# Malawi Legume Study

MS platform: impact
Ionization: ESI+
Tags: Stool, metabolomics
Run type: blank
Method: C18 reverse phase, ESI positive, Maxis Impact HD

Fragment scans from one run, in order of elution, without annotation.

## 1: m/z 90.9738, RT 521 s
78.999:38 83.998:32 88.003:100 88.987:26 88.999:31

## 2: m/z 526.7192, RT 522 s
80.948:12 90.974:8 171.106:10 173.023:7 175.132:7 184.891:32 188.901:8 190.902:100 200.997:9 208.911:10 226.942:11 284.810:14 286.811:9 313.923:10 320.857:8 341.316:9 342.656:10 352.783:9 358.950:15 388.850:7 444.731:7 446.723:10 488.973:7 510.175:7 523.444:10 523.604:13 524.301:20 524.344:7

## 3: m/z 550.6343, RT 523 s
80.948:7 90.053:2 105.069:2 126.036:4 136.120:2 184.891:3 192.912:3 201.165:3 216.922:8 279.232:2 280.274:3 282.300:3 296.340:4 298.348:12 299.306:2 299.345:4 320.817:2 385.183:3 414.041:3 447.237:2 447.715:2 506.694:2 547.294:2 547.389:2 547.518:3 548.368:3 548.538:2 550.629:100

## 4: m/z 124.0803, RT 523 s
83.061:79 116.971:100

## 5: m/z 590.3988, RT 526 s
109.100:9 140.068:11 157.103:10 158.943:8 216.929:21 236.241:32 253.878:8 263.239:17 264.271:39 282.278:12 284.811:11 303.820:8 320.861:13 340.787:9 344.924:12 352.797:25 420.884:8 450.981:14 456.854:9 476.748:10 544.857:11 576.572:30 577.582:8 587.274:8 587.545:91 588.372:22 588.553:82 590.398:100

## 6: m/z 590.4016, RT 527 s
90.981:4 117.093:7 124.995:6 157.107:5 184.888:10 186.123:7 216.919:7 236.236:8 252.884:6 263.246:5 264.275:8 273.190:9 284.812:9 325.886:5 467.081:6 501.480:5 502.750:6 518.437:5 546.566:7 546.618:6 565.986:5 576.571:20 587.484:10 587.546:71 588.348:5 588.392:10 588.555:42 590.401:100

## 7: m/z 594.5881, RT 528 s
165.127:6 184.886:9 190.900:10 236.237:35 258.893:15 264.096:7 264.230:7 264.268:50 265.246:8 265.265:8 282.281:7 283.286:8 285.820:6 289.837:8 293.201:7 310.311:9 311.288:6 342.777:8 345.248:8 346.793:14 386.747:7 472.876:8 491.541:6 531.241:6 546.533:7 558.565:10 576.565:100 577.578:29

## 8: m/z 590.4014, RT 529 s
81.030:5 87.045:3 90.981:3 97.106:4 113.092:3 168.061:3 177.169:3 184.894:3 236.241:9 250.258:4 252.877:6 254.196:3 264.268:24 302.824:5 352.796:12 382.772:4 383.294:4 384.702:3 388.208:4 388.845:4 389.388:4 500.518:3 576.581:8 587.386:7 587.470:6 587.549:100 588.546:50 590.402:54

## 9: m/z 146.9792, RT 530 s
106.046:4 119.977:9 121.967:15 123.964:100 133.960:6 146.981:31

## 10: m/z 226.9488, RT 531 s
83.085:9 90.975:100 116.970:8 117.979:14 148.080:7 158.963:25 185.093:6 199.096:7

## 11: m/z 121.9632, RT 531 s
89.001:24 121.967:100

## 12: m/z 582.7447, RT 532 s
80.949:82 81.029:71 90.975:68 175.132:67 184.889:73 190.898:59 244.164:45 248.866:76 273.175:42 299.134:53 299.309:56 302.203:100 310.841:73 316.851:45 350.218:52 352.134:45 352.879:50 370.790:42 371.187:67 371.797:59 372.166:58 409.263:44 446.732:53 468.720:48 492.536:44 516.999:47 525.338:55 579.678:44

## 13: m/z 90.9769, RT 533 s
88.005:100 88.995:32

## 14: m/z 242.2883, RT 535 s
85.103:4 184.888:13 185.895:4 233.896:4 242.285:100

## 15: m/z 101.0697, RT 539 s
100.077:15 100.114:14 101.069:100 101.192:4 101.292:5

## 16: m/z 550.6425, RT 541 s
82.948:37 87.043:24 90.973:33 121.104:27 148.931:29 158.947:51 184.889:27 212.040:30 216.935:35 216.961:38 218.924:35 225.103:28 233.230:28 234.941:32 296.331:45 297.342:27 298.344:100 324.973:29 325.828:39 340.976:27 344.889:39 362.871:26 383.750:28 391.970:29 465.692:27 489.135:26 506.838:37 547.559:27

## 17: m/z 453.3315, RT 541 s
82.941:6 90.974:9 121.102:7 166.122:7 169.036:6 184.131:8 184.891:15 185.890:7 187.035:49 188.043:6 216.921:11 226.948:10 252.830:9 283.824:6 284.817:26 285.813:11 302.828:18 303.835:7 311.137:6 319.081:7 320.866:10 340.773:6 404.931:7 406.739:6 410.001:9 436.409:17 437.418:10 453.338:100

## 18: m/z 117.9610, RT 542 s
94.946:86 95.942:43 112.953:51 117.961:100

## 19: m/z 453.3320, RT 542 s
80.946:23 82.940:17 90.973:23 117.090:16 158.962:29 184.133:40 184.889:15 187.035:50 190.902:15 216.923:34 218.921:23 225.883:18 226.950:25 228.068:15 242.840:15 252.876:28 254.929:15 268.861:16 284.811:100 285.819:21 289.077:15 318.985:16 342.773:26 376.334:25 388.784:32 436.404:19 437.437:16 439.801:15

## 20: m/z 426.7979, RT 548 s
80.949:6 90.976:100 96.923:6 107.966:6 128.107:6 138.133:8 158.969:5 180.881:10 181.921:5 182.896:5 184.889:11 185.885:12 190.904:24 191.898:6 206.228:10 226.954:10 258.893:24 258.982:6 268.820:8 284.818:12 296.996:5 301.009:6 307.069:7 310.836:18 383.802:7 385.347:6 386.981:6 409.334:5

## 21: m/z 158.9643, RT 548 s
90.977:100 135.982:5

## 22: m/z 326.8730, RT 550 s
90.922:9 90.956:13 90.976:100 116.978:8 158.966:60 184.888:13 186.220:9 191.189:9 195.874:7 209.914:6 233.902:6 243.888:7 251.915:6 261.907:8 263.892:7 268.990:7 270.920:7 280.262:7 281.069:10 281.905:6 284.901:11 308.303:7 321.089:5 325.284:7

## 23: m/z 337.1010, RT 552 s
82.942:31 105.041:29 135.001:100 152.002:56 181.050:29 200.962:68 206.080:40 248.138:29 254.249:29 286.828:34 297.163:39

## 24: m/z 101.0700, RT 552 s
98.003:6 101.072:100

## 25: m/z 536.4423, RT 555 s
105.070:11 109.098:14 119.084:22 124.085:9 133.103:15 140.066:16 141.047:11 155.097:10 171.115:29 210.088:12 213.170:13 224.166:9 241.198:15 262.845:15 263.894:10 281.300:9 282.276:34 296.869:10 299.147:10 311.298:11 354.804:11 371.140:12 407.129:11 420.774:12 444.378:100 445.380:25 533.341:12 536.442:91

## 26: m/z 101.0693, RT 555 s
98.006:15 101.069:100

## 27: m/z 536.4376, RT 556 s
80.947:10 81.070:5 111.115:12 123.123:7 135.009:7 135.029:6 140.076:6 163.150:6 175.147:9 185.894:7 203.179:12 209.201:7 225.159:6 238.091:5 239.181:7 243.199:6 282.283:11 336.016:6 352.811:5 369.154:5 400.996:6 444.374:46 445.380:21 465.240:7 466.231:7 497.056:8 533.392:7 536.439:100

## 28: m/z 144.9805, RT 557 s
117.977:3 121.965:100 123.965:8 131.962:11 133.951:2 144.981:44

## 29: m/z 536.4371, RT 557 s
90.975:9 95.085:13 105.069:8 120.089:10 128.827:9 147.113:10 157.101:12 158.108:8 158.960:7 169.103:7 173.128:10 175.147:7 177.168:21 183.120:11 184.888:17 209.130:11 282.281:19 284.807:9 285.817:10 352.798:19 365.334:8 379.336:7 429.347:7 444.377:51 445.383:34 446.386:8 451.417:7 536.437:100

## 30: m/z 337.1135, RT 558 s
144.091:81 157.128:81 169.040:100 200.860:67 269.073:74 292.931:70 307.088:78 335.093:85 335.253:89
